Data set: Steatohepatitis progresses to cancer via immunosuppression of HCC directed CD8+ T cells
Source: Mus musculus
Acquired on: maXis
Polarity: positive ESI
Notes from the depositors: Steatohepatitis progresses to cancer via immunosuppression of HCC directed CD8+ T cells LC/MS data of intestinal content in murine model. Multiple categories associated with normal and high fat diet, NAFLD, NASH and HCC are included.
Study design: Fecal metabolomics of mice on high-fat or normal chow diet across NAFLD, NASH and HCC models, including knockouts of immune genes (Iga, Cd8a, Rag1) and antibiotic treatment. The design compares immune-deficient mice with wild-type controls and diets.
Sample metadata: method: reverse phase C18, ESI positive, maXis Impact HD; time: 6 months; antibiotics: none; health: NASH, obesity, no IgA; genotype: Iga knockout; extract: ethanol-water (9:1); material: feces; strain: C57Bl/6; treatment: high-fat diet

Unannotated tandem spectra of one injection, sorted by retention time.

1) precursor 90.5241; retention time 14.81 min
Short (below 5%) | 88.022
Medium (5-20%) | 77.997
Tall (above 20% of base peak) | 87.002

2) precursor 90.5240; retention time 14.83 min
Short (below 5%) | 88.021
Medium (5-20%) | 77.997
Tall (above 20% of base peak) | 87.002

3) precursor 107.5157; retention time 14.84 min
Medium (5-20%) | 105.030; 95.011; 87.001; 77.997; 97.992; 97.007
Tall (above 20% of base peak) | 86.006; 93.017; 97.951; 84.013; 77.000; 88.954

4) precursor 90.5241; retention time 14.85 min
Short (below 5%) | 88.022; 88.002
Medium (5-20%) | 77.997
Tall (above 20% of base peak) | 87.002

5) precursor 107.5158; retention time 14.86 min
Medium (5-20%) | 95.005; 84.016; 76.997; 85.049
Tall (above 20% of base peak) | 86.004; 93.018

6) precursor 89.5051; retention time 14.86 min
Medium (5-20%) | 77.997; 86.004
Tall (above 20% of base peak) | 87.002

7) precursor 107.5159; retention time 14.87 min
Medium (5-20%) | 87.002; 104.007; 76.998; 95.032; 82.977
Tall (above 20% of base peak) | 93.017; 95.005; 86.002

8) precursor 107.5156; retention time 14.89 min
Medium (5-20%) | 105.009; 99.010; 97.044; 78.011
Tall (above 20% of base peak) | 93.017; 86.005; 95.008; 87.000; 84.013

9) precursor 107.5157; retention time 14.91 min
Medium (5-20%) | 105.036; 87.001; 97.967; 80.936
Tall (above 20% of base peak) | 93.019; 86.002

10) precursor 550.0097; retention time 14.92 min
Short (below 5%) | 245.932; 116.961; 151.984; 320.914; 537.995
Medium (5-20%) | 527.498; 526.500; 538.503; 525.997; 321.935; 247.932
Tall (above 20% of base peak) | 526.992; 115.958; 133.968

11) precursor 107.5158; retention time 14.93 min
Medium (5-20%) | 88.950; 104.904; 99.112
Tall (above 20% of base peak) | 93.018; 86.005; 84.012; 87.003; 75.007; 82.979; 96.003; 85.006; 88.024; 102.027; 97.009

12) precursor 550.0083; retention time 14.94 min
Short (below 5%) | 537.507; 470.983
Medium (5-20%) | 115.956; 133.969; 538.501; 247.932; 525.995; 528.000; 321.935; 250.909; 248.915; 537.016
Tall (above 20% of base peak) | 526.993; 527.496

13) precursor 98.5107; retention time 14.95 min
Short (below 5%) | 88.003; 97.008; 76.999
Medium (5-20%) | 77.996; 86.005; 90.945
Tall (above 20% of base peak) | 87.002; 96.008

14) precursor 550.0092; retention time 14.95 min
Short (below 5%) | 540.515
Medium (5-20%) | 115.958; 539.500; 133.969; 537.503; 527.987; 525.995; 453.956; 526.503; 538.014
Tall (above 20% of base peak) | 538.501; 526.994; 539.006; 527.502

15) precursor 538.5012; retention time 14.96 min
Medium (5-20%) | 310.852; 395.698; 398.000; 352.788; 448.161; 371.002; 228.934; 414.342; 462.016
Tall (above 20% of base peak) | 510.004; 519.011; 507.500; 498.492; 510.500

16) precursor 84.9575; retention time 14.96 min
Medium (5-20%) | 81.935
Tall (above 20% of base peak) | 84.958

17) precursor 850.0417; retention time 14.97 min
Medium (5-20%) | 299.929; 431.947; 543.962; 675.984; 319.934; 563.961; 451.950; 524.147; 694.002; 175.995; 676.972
Tall (above 20% of base peak) | 808.000; 850.050; 809.005

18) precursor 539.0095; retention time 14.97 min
Medium (5-20%) | 510.500; 498.993; 386.983; 480.982; 519.508; 395.487; 507.499; 425.919; 511.008; 453.349; 181.982
Tall (above 20% of base peak) | 510.004; 519.008; 498.492

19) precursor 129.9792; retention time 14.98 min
Medium (5-20%) | 97.005; 109.017; 84.042; 98.016; 106.995; 108.957; 99.945; 112.022
Tall (above 20% of base peak) | 113.961; 90.945; 121.966; 86.094; 116.971; 124.965
